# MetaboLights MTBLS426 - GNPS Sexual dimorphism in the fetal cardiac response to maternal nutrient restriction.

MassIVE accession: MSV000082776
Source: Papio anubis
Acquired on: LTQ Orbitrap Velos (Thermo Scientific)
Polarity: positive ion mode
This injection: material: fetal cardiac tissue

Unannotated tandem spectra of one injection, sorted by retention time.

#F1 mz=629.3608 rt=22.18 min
1) 569.3205 100
2) 445.3288 67
3) 570.3242 61
4) 133.0857 50
5) 146.9816 40
6) 446.3306 28
7) 119.0852 24
8) 184.0734 19
9) 177.1120 14
10) 341.3017 8
11) 362.0992 8
12) 585.3193 5
13) 134.0889 5
14) 372.0905 4

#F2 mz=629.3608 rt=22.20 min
1) 611.5747 100
2) 569.4462 60
3) 612.6227 39
4) 570.4235 36
5) 571.4306 9
6) 610.5406 9
7) 415.4156 5
8) 416.3233 4
9) 488.5447 4
10) 505.5419 3
11) 531.5870 3
12) 586.5245 3
13) 597.5286 3
14) 445.5148 2

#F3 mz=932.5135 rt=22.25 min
1) 914.6179 100
2) 747.6687 67
3) 341.3210 26
4) 425.4142 17
5) 729.5159 15
6) 599.4241 13
7) 616.5726 12
8) 772.5703 12
9) 873.6852 11
10) 896.7026 10
11) 629.6265 10
12) 814.6981 9
13) 637.6537 9
14) 796.6682 8

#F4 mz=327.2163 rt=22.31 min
1) 309.2543 100
2) 251.0302 77
3) 267.1642 22
4) 285.3175 21
5) 310.3382 20
6) 269.0367 11
7) 177.2141 11
8) 271.2651 9
9) 268.1291 8
10) 89.1212 8
11) 249.2757 7
12) 95.1167 6
13) 286.1896 6
14) 221.1403 6

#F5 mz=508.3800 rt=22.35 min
1) 104.0386 100
2) 447.3475 75
3) 490.4559 66
4) 240.0810 57
5) 241.1453 43
6) 421.3821 40
7) 180.9149 38
8) 184.1111 37
9) 448.3333 27
10) 367.4497 23
11) 389.4001 22
12) 450.4444 19
13) 431.3456 15
14) 449.4309 14

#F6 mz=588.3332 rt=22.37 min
1) 364.3149 100
2) 571.4399 36
3) 390.3639 21
4) 447.4581 20
5) 570.5214 19
6) 539.5002 13
7) 545.3831 8
8) 378.3285 7
9) 225.1563 6
10) 348.1008 5
11) 530.4342 3
12) 529.4205 3
13) 528.4308 3
14) 284.3301 2

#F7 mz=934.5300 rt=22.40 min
1) 916.5993 100
2) 749.5210 66
3) 674.6566 43
4) 341.3011 29
5) 390.3129 19
6) 425.4268 16
7) 589.6007 15
8) 613.4349 14
9) 631.6494 13
10) 731.7400 13
11) 816.6396 12
12) 898.6599 12
13) 673.5884 10
14) 798.4507 8

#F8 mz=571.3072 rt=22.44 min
1) 421.2504 100
2) 539.3716 40
3) 403.2444 11
4) 269.1132 9
5) 419.3360 5
6) 337.1667 4
7) 235.0675 4
8) 119.0105 3
9) 341.3500 2
10) 253.1196 2
11) 553.4504 2

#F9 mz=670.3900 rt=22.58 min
1) 529.5109 100
2) 439.4368 73
3) 580.4746 38
4) 652.5179 23
5) 634.5099 21
6) 341.3746 19
7) 562.4847 16
8) 611.4922 8
9) 511.5380 7
10) 184.1556 4
11) 571.4718 4
12) 477.5059 3
13) 572.5494 3
14) 638.6588 3

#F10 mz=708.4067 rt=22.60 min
1) 690.5098 100
2) 567.5082 34
3) 676.5524 16
4) 649.4669 15
5) 184.0135 14
6) 658.5856 14
7) 672.5276 13
8) 654.5539 7
9) 341.3840 5
10) 523.5776 5
11) 549.5921 3
12) 650.5077 3
13) 647.5342 2
14) 531.5556 2

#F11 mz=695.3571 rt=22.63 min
1) 184.0225 100
2) 677.5942 51
3) 663.6049 17
4) 185.0172 17
5) 569.6111 16
6) 554.6223 15
7) 510.5564 11
8) 635.7500 11
9) 636.6182 10
10) 651.3486 9
11) 645.6537 9
12) 678.6551 9
13) 630.4203 7
14) 341.3947 7

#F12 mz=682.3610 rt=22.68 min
1) 581.2422 100
2) 637.3047 50
3) 582.2455 16
4) 525.1794 16
5) 638.3085 10
6) 184.0731 5
7) 393.0861 4
8) 526.1828 2

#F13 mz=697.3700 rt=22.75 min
1) 581.2421 100
2) 637.3041 79
3) 184.0729 60
4) 185.0767 11
5) 525.1736 10
6) 659.2855 9
7) 186.0781 6
8) 341.3078 6
9) 512.4056 5
10) 342.3067 4
11) 667.8062 4
12) 240.2868 3
13) 242.9695 3
14) 229.2406 3

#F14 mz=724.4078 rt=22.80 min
1) 706.6418 100
2) 583.4437 57
3) 341.4149 31
4) 184.1044 30
5) 665.5793 27
6) 692.5584 23
7) 705.5970 22
8) 674.6548 20
9) 637.4526 18
10) 688.6144 17
11) 652.5570 14
12) 606.6658 13
13) 707.6024 13
14) 638.6180 12

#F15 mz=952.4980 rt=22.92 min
1) 519.4399 100
2) 341.2997 72
3) 811.5855 70
4) 934.5524 54
5) 465.4927 42
6) 425.3622 40
7) 549.4385 38
8) 563.4924 35
9) 834.6039 35
10) 660.4122 32
11) 642.4828 31
12) 477.3284 28
13) 588.4931 27
14) 668.4860 22

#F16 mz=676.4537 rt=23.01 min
1) 184.0280 100
2) 658.5169 15
3) 491.4904 10
4) 535.5092 6
5) 644.5659 5
6) 392.3618 3
7) 626.6558 3
8) 184.8513 3
9) 564.5909 2
10) 640.5610 2

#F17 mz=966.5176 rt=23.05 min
1) 184.0730 100
2) 341.3039 33
3) 549.3758 15
4) 395.3160 12
5) 467.3731 11
6) 519.3629 11
7) 155.0104 10
8) 581.2392 9
9) 383.3161 9
10) 109.0645 9
11) 107.0490 8
12) 135.0443 8
13) 659.2849 8
14) 477.3557 7

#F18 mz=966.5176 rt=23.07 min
1) 948.5830 100
2) 781.6216 87
3) 519.5258 62
4) 341.3884 45
5) 465.4556 28
6) 467.4295 27
7) 549.4592 23
8) 842.5909 22
9) 531.4712 19
10) 580.5099 19
11) 686.4260 19
12) 545.5029 16
13) 477.3791 15
14) 647.5826 14

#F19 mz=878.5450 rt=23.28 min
1) 860.6621 100
2) 718.5897 85
3) 688.6564 40
4) 842.7199 32
5) 844.7090 28
6) 732.5891 26
7) 575.5938 26
8) 726.6185 25
9) 593.5723 24
10) 478.4011 22
11) 819.7025 20
12) 693.6677 18
13) 689.5476 18
14) 675.7677 17

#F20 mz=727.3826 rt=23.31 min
1) 184.0730 100
2) 669.3312 55
3) 613.2679 41
4) 369.1815 17
5) 185.0770 8
6) 557.2067 7
7) 623.4163 7
8) 468.3764 5
9) 133.0639 4
10) 668.3610 3
11) 504.0058 3
12) 659.7238 3
13) 687.6751 3
14) 610.6008 3

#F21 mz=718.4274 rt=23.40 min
1) 533.5228 100
2) 577.5276 97
3) 559.5100 58
4) 700.4843 38
5) 464.3980 32
6) 659.4630 30
7) 341.3248 15
8) 675.4915 11
9) 184.0020 8
10) 682.6233 8
11) 686.6351 7
12) 701.3318 5
13) 477.3864 5
14) 639.5365 5

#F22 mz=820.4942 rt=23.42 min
1) 802.5981 100
2) 364.2979 66
3) 784.6907 14
4) 457.3056 13
5) 679.6680 13
6) 297.1406 10
7) 660.5269 8
8) 788.6334 8
9) 702.6033 7
10) 266.2637 7
11) 770.6875 6
12) 438.2394 6
13) 466.2209 6
14) 761.6590 5

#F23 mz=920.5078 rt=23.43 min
1) 184.0730 100
2) 341.3047 43
3) 425.3256 17
4) 589.4103 11
5) 155.0102 7
6) 310.3104 6
7) 109.0645 5
8) 107.0492 5
9) 95.0851 5
10) 477.3550 5
11) 267.2680 4
12) 737.4878 3
13) 105.0697 3
14) 395.3148 3

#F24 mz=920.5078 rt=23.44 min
1) 902.6040 100
2) 341.3335 58
3) 779.6544 37
4) 425.4474 31
5) 802.6392 23
6) 886.5947 22
7) 589.4715 21
8) 884.6441 17
9) 465.5649 15
10) 784.5631 15
11) 861.7185 15
12) 730.5674 14
13) 735.6199 13
14) 477.4968 12

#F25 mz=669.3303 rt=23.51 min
1) 369.1824 100
2) 613.2678 99
3) 557.2054 53
4) 669.3304 48
5) 313.1197 30
6) 181.0260 18
7) 184.0731 13
8) 283.1090 11
9) 245.0937 7
10) 501.1438 4
11) 339.1716 3
12) 227.0466 3
13) 383.1979 3
14) 353.1873 3

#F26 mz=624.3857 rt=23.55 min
1) 341.3503 100
2) 483.4450 25
3) 482.4202 11
4) 606.4999 10
5) 184.0188 5
6) 464.3881 5
7) 581.4553 4
8) 421.3574 3

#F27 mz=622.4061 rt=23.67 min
1) 184.0341 100
2) 481.4550 17
3) 604.4940 12
4) 392.3730 6
5) 184.8121 2

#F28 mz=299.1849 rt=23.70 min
1) 217.1073 100
2) 299.1851 76
3) 151.0240 74
4) 235.1178 74
5) 135.0291 53
6) 167.0189 31
7) 233.1022 29
8) 153.0396 17
9) 169.0345 16
10) 185.0296 5
11) 251.1132 4

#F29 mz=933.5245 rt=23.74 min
1) 916.6630 100
2) 749.7121 62
3) 674.6541 28
4) 580.5892 17
5) 731.6926 15
6) 425.5212 13
7) 589.5723 13
8) 898.8003 11
9) 467.4817 11
10) 875.7340 11
11) 626.6046 10
12) 774.6400 10
13) 756.6901 9
14) 601.5898 9

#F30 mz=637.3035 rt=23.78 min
1) 581.2429 100
2) 525.1800 38
3) 393.0866 17
4) 637.3052 13
5) 184.0732 7
6) 337.0237 7
7) 469.1182 4

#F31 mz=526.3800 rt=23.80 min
1) 184.0731 100
2) 104.1068 37
3) 185.0768 34
4) 186.0776 25
5) 526.3769 25
6) 105.1100 13
7) 508.3655 11
8) 470.1208 6

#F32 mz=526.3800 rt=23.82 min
1) 508.4942 100
2) 507.5538 38
3) 184.0445 24
4) 185.0466 10
5) 186.0555 5
6) 506.5167 4

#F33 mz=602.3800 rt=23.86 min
1) 364.3158 100
2) 239.1173 24
3) 584.4656 13
4) 461.4117 9
5) 559.4554 4
6) 392.3801 3
7) 165.0702 2

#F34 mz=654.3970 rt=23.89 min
1) 392.3333 100
2) 637.3768 52
3) 513.5244 36
4) 636.5101 34
5) 564.5493 19
6) 595.4234 11
7) 341.3155 10
8) 388.2705 9
9) 314.1022 8
10) 263.1626 7
11) 173.0195 7
12) 622.4951 6
13) 611.4574 5
14) 596.6240 5

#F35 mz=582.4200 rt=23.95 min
1) 441.3487 100
2) 526.1841 38
3) 341.3042 34
4) 440.3448 20
5) 439.3414 17
6) 104.1067 12
7) 394.0882 7
8) 184.0730 5
9) 470.1199 5
10) 393.0846 5
11) 525.1794 4
12) 124.0753 4
13) 382.3345 4
14) 337.0240 3

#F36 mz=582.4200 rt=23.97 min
1) 441.4143 100
2) 564.4393 71
3) 524.4514 50
4) 526.2433 31
5) 440.3957 20
6) 341.3355 18
7) 439.4445 16
8) 482.4508 10
9) 525.3153 7
10) 562.4914 3
11) 527.3328 3
12) 464.4982 2

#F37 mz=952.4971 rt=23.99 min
1) 425.3843 100
2) 341.4027 90
3) 465.4343 69
4) 477.4269 60
5) 934.5796 55
6) 811.7170 53
7) 588.5705 34
8) 491.4026 26
9) 893.6587 26
10) 600.5001 23
11) 519.4684 21
12) 549.5753 20
13) 756.5414 17
14) 834.6944 17

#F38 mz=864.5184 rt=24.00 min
1) 184.0731 100
2) 439.3414 42
3) 341.3043 27
4) 179.1428 21
5) 205.1220 19
6) 177.1273 9
7) 185.0769 7
8) 681.5056 7
9) 223.1328 5
10) 153.1273 4
11) 135.1167 4
12) 207.1378 4
13) 173.0809 4
14) 155.0102 3

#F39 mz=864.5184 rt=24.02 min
1) 846.6910 100
2) 439.4764 45
3) 341.3633 23
4) 723.6531 18
5) 828.6514 15
6) 249.1454 12
7) 205.0234 10
8) 805.6683 10
9) 580.5945 9
10) 832.6927 8
11) 679.6052 7
12) 184.0870 6
13) 704.6373 5
14) 707.6732 4

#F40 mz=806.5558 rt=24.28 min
1) 788.6562 100
2) 183.9613 40
3) 770.6674 23
4) 636.5040 15
5) 688.5531 14
6) 650.5175 10
7) 702.6264 9
8) 706.6400 8
9) 788.0229 8
10) 665.5779 4
11) 772.7227 3
12) 547.5970 3
13) 756.6019 3
14) 789.5974 2

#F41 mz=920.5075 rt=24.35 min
1) 184.0731 100
2) 341.3047 41
3) 425.3261 24
4) 589.4083 10
5) 737.4924 7
6) 155.0102 6
7) 310.3106 6
8) 95.0853 5
9) 395.3150 4
10) 97.1009 4
11) 105.0697 4
12) 185.0962 3
13) 465.3546 3
14) 147.0800 3

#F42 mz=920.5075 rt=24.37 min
1) 902.5570 100
2) 341.2937 51
3) 779.5406 50
4) 425.4466 28
5) 589.4755 26
6) 861.5960 23
7) 559.5012 20
8) 802.5446 17
9) 603.4343 15
10) 682.4857 15
11) 884.5704 15
12) 465.3708 15
13) 730.4006 14
14) 694.5277 13

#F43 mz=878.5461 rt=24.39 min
1) 860.6778 100
2) 718.5869 94
3) 688.5742 43
4) 819.6789 41
5) 726.5723 39
6) 732.6107 37
7) 689.5995 34
8) 844.6245 33
9) 646.6490 30
10) 660.5601 27
11) 842.6955 18
12) 184.0361 17
13) 700.6751 14
14) 826.7790 12

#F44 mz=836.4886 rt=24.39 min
1) 184.0731 100
2) 653.4745 52
3) 313.2733 28
4) 535.3622 18
5) 367.2841 12
6) 777.4658 10
7) 163.0752 9
8) 505.3534 6
9) 517.3525 5
10) 121.0648 5
11) 695.4874 4
12) 187.0758 4
13) 205.0860 3
14) 149.0595 3

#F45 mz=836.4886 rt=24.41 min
1) 818.6204 100
2) 777.5916 77
3) 695.5538 56
4) 505.4123 48
5) 676.4450 32
6) 543.5394 30
7) 640.4852 24
8) 313.2777 23
9) 549.4564 22
10) 535.4537 22
11) 628.5905 20
12) 651.6431 18
13) 658.4755 16
14) 517.5090 16

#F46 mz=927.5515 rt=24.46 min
1) 864.7250 100
2) 866.7107 61
3) 782.6440 40
4) 567.4935 17
5) 851.8286 15
6) 699.6494 14
7) 736.7134 11
8) 709.6500 10
9) 868.6194 9
10) 451.5240 9
11) 734.7344 8
12) 565.4813 7
13) 836.7587 6
14) 512.4824 6

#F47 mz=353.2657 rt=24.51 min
1) 335.3855 100
2) 308.3681 43
3) 336.3733 35
4) 123.0859 25
5) 317.3684 23
6) 109.0052 20
7) 165.1293 11
8) 137.1505 9
9) 307.2322 8
10) 265.2324 8
11) 111.0646 7
12) 322.8094 7
13) 225.1943 7
14) 183.1678 7

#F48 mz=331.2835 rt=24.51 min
1) 98.9839 100
2) 271.2475 37
3) 240.2701 34
4) 216.1118 26
5) 112.8627 26
6) 203.9587 26

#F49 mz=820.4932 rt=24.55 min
1) 802.6772 100
2) 364.2927 53
3) 784.7439 26
4) 660.5690 22
5) 679.7354 16
6) 457.3229 12
7) 761.6367 11
8) 770.7363 10
9) 788.6802 9
10) 184.0464 8
11) 630.5477 7
12) 420.4029 6
13) 438.3714 6
14) 635.5652 6

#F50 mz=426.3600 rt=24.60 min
1) 367.3537 100
2) 283.2521 16
3) 368.2913 11
4) 311.3130 9
5) 255.1977 6
6) 269.2249 5
7) 408.5014 5
8) 325.3917 4
9) 241.2011 4
10) 417.9936 3
11) 227.2586 3
12) 156.9961 3
13) 191.2440 2
14) 409.4102 2

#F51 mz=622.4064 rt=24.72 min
1) 481.4613 100
2) 184.0519 43
3) 604.4324 17
4) 392.4124 2

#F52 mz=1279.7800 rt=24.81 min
1) 864.6157 100
2) 1065.7288 84
3) 1147.8177 42
4) 581.4366 38
5) 782.5641 31
6) 499.3320 15
7) 298.1412 15
8) 982.7317 12
9) 699.5860 3
10) 367.2879 2
11) 1091.9530 2
12) 1025.6332 2
13) 568.5251 2
14) 865.2629 2

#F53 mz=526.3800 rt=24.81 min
1) 184.0730 100
2) 104.1067 40
3) 185.0767 39
4) 186.0775 27
5) 526.3770 16
6) 105.1100 12
7) 508.3652 9
8) 465.2341 4
9) 343.3105 3
10) 202.1074 2

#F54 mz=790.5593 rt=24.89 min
1) 772.7137 100
2) 754.7133 26
3) 605.7170 16
4) 184.0454 7
5) 550.5546 4
6) 649.6745 4
7) 740.7026 2
8) 686.6601 2
9) 758.7343 2

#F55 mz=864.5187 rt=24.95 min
1) 184.0730 100
2) 439.3412 32
3) 341.3046 16
4) 205.1220 9
5) 179.1427 8
6) 681.5058 8
7) 185.0767 7
8) 177.1272 4
9) 173.0802 3
10) 153.1270 3
11) 704.4409 2
12) 124.9994 2
13) 95.0851 2
14) 186.0780 2

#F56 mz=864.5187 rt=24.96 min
1) 846.6555 100
2) 439.4095 42
3) 723.6362 17
4) 341.2869 16
5) 828.6804 12
6) 805.6569 11
7) 704.6536 11
8) 580.5316 8
9) 562.4087 7
10) 679.6322 7
11) 705.6761 6
12) 249.1860 5
13) 205.0488 5
14) 184.0207 5

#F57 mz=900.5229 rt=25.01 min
1) 866.6761 100
2) 882.7515 84
3) 715.7010 67
4) 841.6545 55
5) 640.6812 44
6) 864.6357 34
7) 697.7189 34
8) 639.7444 32
9) 682.6133 28
10) 848.6071 28
11) 668.5388 25
12) 681.7831 22
13) 663.7012 19
14) 784.6031 18

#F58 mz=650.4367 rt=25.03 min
1) 184.0132 100
2) 524.4575 47
3) 632.5246 19
4) 392.3603 15
5) 259.1162 11
6) 509.5605 8
7) 607.4794 7
8) 592.5548 5
9) 618.5575 4
10) 506.4751 3

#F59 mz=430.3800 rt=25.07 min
1) 430.3789 100
2) 370.3028 31
3) 371.3057 11
4) 369.2993 4
5) 268.2713 4
6) 144.1016 3
7) 267.2681 2
8) 269.2748 1

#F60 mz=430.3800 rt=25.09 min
1) 370.3859 100
2) 371.3883 45
3) 369.4391 18
4) 268.2871 11
5) 267.2679 4
6) 269.3213 3
7) 311.3514 2
